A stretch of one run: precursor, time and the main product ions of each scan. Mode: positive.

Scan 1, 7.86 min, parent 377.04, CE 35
308.04	39
308.99	100

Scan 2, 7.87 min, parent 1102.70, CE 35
339.21	10
372.14	3
485.30	23
486.32	25
487.35	5
504.32	6
505.39	3
514.17	6
515.18	4
537.07	5
599.32	6
607.36	11
608.42	9
633.46	3
637.35	3
647.26	32
648.38	25
665.28	100
666.38	95
745.40	3
746.63	3
835.29	3
860.47	4
874.45	3
891.39	7
892.33	10
893.38	5
970.83	6
971.59	6
988.68	3
989.39	5
1043.56	10
1044.45	24
1074.50	7
1083.75	14
1084.69	49

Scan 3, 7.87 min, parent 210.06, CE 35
175.04	6
192.90	100

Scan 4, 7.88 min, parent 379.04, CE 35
309.92	29
310.94	100

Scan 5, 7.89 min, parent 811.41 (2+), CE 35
308.05	4
439.30	2
456.20	2
538.37	2
609.34	2
657.61	2
665.81	6
666.52	13
671.91	1
680.15	51
680.88	16
681.52	3
722.83	15
723.68	4
728.17	6
736.04	3
736.71	100
737.53	33
780.13	2
788.26	21
789.01	5
792.96	2
793.65	10
801.87	5
802.79	3
994.53	3
995.67	3
1065.55	5
1066.49	7
1067.47	2
1164.58	12
1165.61	19
1166.67	5
1221.58	4
1222.55	10
1223.49	4

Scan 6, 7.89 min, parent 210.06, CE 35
175.10	6
192.89	100

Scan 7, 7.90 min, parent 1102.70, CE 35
311.28	2
339.30	5
357.19	3
391.20	3
485.23	19
486.33	17
487.27	4
504.08	3
505.33	3
514.20	5
598.29	4
607.27	9
608.37	10
620.29	2
633.26	4
637.24	4
647.27	23
648.36	25
665.28	85
666.31	100
713.52	3
746.33	5
834.52	3
835.37	2
875.39	2
876.43	3
891.47	4
892.45	15
893.28	9
971.43	9
989.46	5
1043.60	11
1044.53	17
1074.48	9
1083.78	10
1084.65	39

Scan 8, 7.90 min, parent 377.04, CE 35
307.99	33
308.96	100

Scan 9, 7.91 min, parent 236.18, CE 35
86.16	100
87.15	60
151.14	2
159.15	2
166.21	35
217.96	1
221.21	2

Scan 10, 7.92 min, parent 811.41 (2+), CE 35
308.27	2
421.37	2
456.20	2
538.28	1
609.16	1
657.56	2
666.16	13
666.92	2
679.75	21
680.38	34
681.03	9
682.33	1
714.82	1
722.36	5
723.06	10
727.69	4
728.41	2
736.66	100
737.54	15
780.12	2
787.84	8
788.53	17
793.12	6
793.82	5
794.52	1
801.82	5
994.41	2
995.40	3
1065.43	4
1066.43	6
1164.52	13
1165.52	15
1166.56	4
1221.57	6
1222.53	7
1223.63	1

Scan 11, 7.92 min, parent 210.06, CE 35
174.97	6
192.93	100

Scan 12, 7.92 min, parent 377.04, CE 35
307.97	35
309.07	100

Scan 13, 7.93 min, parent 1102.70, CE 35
339.25	8
357.15	3
372.34	2
391.32	3
485.28	19
486.20	16
487.25	5
504.19	7
514.36	2
598.43	3
599.39	2
607.35	9
608.27	5
632.45	4
633.22	2
647.23	31
648.33	21
665.29	100
666.29	71
731.33	2
745.20	4
746.29	2
834.47	3
835.57	2
875.34	3
891.41	5
892.43	12
970.48	4
971.42	6
988.32	4
989.42	2
1043.45	13
1044.50	17
1074.67	2
1083.78	16
1084.72	30

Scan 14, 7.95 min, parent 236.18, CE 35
86.18	100
87.23	64
151.24	4
159.17	1
166.12	32
221.13	2

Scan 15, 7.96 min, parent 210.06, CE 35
175.03	6
192.87	100

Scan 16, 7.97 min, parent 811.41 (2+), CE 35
308.27	4
439.26	2
456.22	5
538.29	3
555.36	3
666.10	23
666.95	4
671.73	3
679.84	37
680.48	60
681.36	5
722.74	23
723.59	5
727.96	8
736.40	86
737.07	100
737.89	5
780.48	2
788.23	31
788.96	6
793.26	12
794.08	8
801.80	6
994.45	7
995.39	5
1065.56	11
1066.50	9
1067.45	3
1136.48	2
1164.50	21
1165.55	21
1166.54	8
1221.66	11
1222.66	7
1223.58	3
1359.60	3

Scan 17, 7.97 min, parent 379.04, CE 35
309.99	31
310.97	100

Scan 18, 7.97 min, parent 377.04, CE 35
307.99	28
309.00	100

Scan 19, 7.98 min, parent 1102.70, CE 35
339.20	9
340.23	4
357.13	3
372.16	5
373.32	4
391.17	5
485.28	22
486.31	27
487.27	7
504.39	5
505.34	5
536.05	5
599.26	7
607.26	9
608.30	10
632.26	3
647.34	40
648.33	28
665.29	100
666.32	98
746.25	7
873.57	3
875.48	4
876.30	3
891.63	5
892.49	12
893.46	10
970.18	3
971.49	9
988.49	3
989.63	7
1043.69	12
1044.48	36
1074.69	3
1083.74	17
1084.55	52

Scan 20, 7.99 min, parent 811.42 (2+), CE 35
308.21	5
439.06	2
609.36	2
657.33	2
666.17	21
666.94	7
671.52	3
680.21	67
681.07	13
722.72	19
723.41	6
727.85	5
728.47	6
736.45	67
737.09	100
737.94	7
780.27	3
787.86	6
788.56	24
789.48	2
793.55	15
794.36	3
795.19	2
802.01	5
994.47	5
995.44	4
996.52	2
1065.54	7
1066.62	7
1067.51	2
1164.56	16
1165.56	22
1166.49	7
1221.61	6
1222.53	9
1223.58	4

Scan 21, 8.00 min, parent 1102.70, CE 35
339.18	9
357.17	3
372.31	4
391.28	5
485.28	21
486.25	20
487.25	6
504.32	4
505.35	3
514.24	5
536.02	3
598.34	3
607.25	8
608.30	6
632.39	6
633.32	3
638.44	3
647.29	32
648.37	25
665.28	100
666.41	76
745.22	3
746.09	2
860.28	2
874.86	4
891.40	6
892.40	11
893.42	11
970.62	4
971.51	8
989.60	3
1043.50	7
1044.42	17
1074.69	4
1083.54	12
1084.56	32

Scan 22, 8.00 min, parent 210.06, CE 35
175.03	6
192.90	100

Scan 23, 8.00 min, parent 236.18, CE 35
86.13	100
87.24	56
151.07	3
159.17	2
166.10	37
219.14	1

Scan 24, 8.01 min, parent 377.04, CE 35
307.99	31
309.03	100

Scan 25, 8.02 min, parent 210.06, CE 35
175.05	6
192.93	100

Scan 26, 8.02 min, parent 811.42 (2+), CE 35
308.22	3
438.99	3
456.12	3
533.61	1
665.69	2
666.39	13
671.62	2
680.17	58
681.08	9
722.73	10
723.51	5
727.74	6
728.55	3
736.71	100
737.50	31
764.04	1
779.54	2
780.71	1
788.27	22
788.93	6
792.92	2
793.62	14
801.99	6
994.40	3
995.48	4
1065.51	6
1066.49	6
1136.52	2
1137.52	1
1164.50	12
1165.59	16
1166.54	6
1221.61	6
1222.60	7
1223.52	2
1359.41	2

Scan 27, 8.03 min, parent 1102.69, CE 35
339.16	7
340.18	3
357.41	5
391.13	4
485.24	19
486.27	19
504.13	5
505.38	3
514.33	5
536.46	3
598.29	3
607.22	9
608.43	6
632.24	4
638.39	3
647.24	23
648.35	27
665.30	100
666.35	100
712.52	3
745.23	3
746.33	3
779.25	3
834.33	4
835.46	4
891.62	9
892.39	8
893.32	9
970.55	4
971.44	7
989.61	5
1043.35	10
1044.37	24
1074.57	3
1083.71	17
1084.65	41

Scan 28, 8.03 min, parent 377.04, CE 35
308.00	33
309.02	100

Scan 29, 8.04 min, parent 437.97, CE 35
347.91	2
393.95	100
419.34	2
420.05	5

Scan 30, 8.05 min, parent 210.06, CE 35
175.06	6
192.90	100

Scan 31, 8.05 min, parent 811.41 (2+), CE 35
308.07	3
439.26	2
456.03	2
457.25	2
611.51	2
665.81	6
666.53	11
671.46	4
672.53	2
680.12	54
680.91	14
682.27	2
722.77	12
723.45	4
728.03	5
736.73	100
737.47	32
788.24	16
788.89	6
789.54	2
793.68	9
794.52	2
801.69	2
802.50	4
994.39	3
995.52	3
1065.49	3
1066.49	7
1067.40	1
1164.54	9
1165.53	19
1166.58	5
1221.55	6
1222.56	8
1223.73	2
1359.78	2

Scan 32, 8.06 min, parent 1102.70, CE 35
339.17	6
372.27	2
391.24	4
485.30	18
486.29	19
504.32	4
514.26	3
536.20	3
598.40	6
607.22	8
632.45	2
637.23	2
647.28	24
648.26	20
665.30	100
666.38	66
745.41	3
746.38	3
779.35	2
834.38	3
859.40	3
875.41	2
876.37	2
891.34	6
892.36	10
893.36	6
970.68	3
971.53	6
988.72	4
989.60	3
1043.47	12
1044.39	16
1073.61	4
1074.52	3
1083.74	17
1084.71	28

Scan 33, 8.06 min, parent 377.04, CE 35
308.12	36
309.04	100

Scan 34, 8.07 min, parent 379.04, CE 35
310.00	32
310.98	100
360.95	1

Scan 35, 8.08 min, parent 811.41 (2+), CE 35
308.26	2
421.38	1
439.26	1
456.13	1
538.36	1
555.36	1
626.41	1
666.18	11
667.03	2
671.50	1
680.08	52
681.00	10
722.70	13
723.59	3
727.92	5
736.65	100
737.46	15
738.10	2
779.96	1
788.14	21
788.97	7
793.29	7
794.24	5
801.73	6
994.45	4
995.53	3
1065.51	5
1066.64	5
1067.58	1
1136.60	1
1164.61	15
1165.56	11
1166.60	3
1221.64	7
1222.62	4
1223.60	3

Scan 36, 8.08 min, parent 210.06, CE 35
174.96	7
192.90	100

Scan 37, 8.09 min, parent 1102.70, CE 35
339.21	7
340.20	3
372.27	4
391.38	4
485.34	29
486.27	27
487.27	4
504.33	9
505.37	3
514.24	4
536.21	5
598.23	4
599.42	3
607.24	12
608.21	9
620.22	3
647.26	34
648.38	30
665.26	100
666.25	99
746.40	6
779.48	2
834.35	4
875.14	3
891.28	5
892.39	12
893.28	7
970.52	3
971.38	10
988.63	6
989.49	6
1043.45	4
1044.46	32
1074.62	5
1083.99	17
1084.63	42

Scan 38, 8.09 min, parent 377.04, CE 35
307.91	28
308.96	100

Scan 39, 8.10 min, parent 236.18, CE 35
86.13	100
87.11	52
151.19	2
166.13	34

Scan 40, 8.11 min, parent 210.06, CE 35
174.96	6
192.86	100

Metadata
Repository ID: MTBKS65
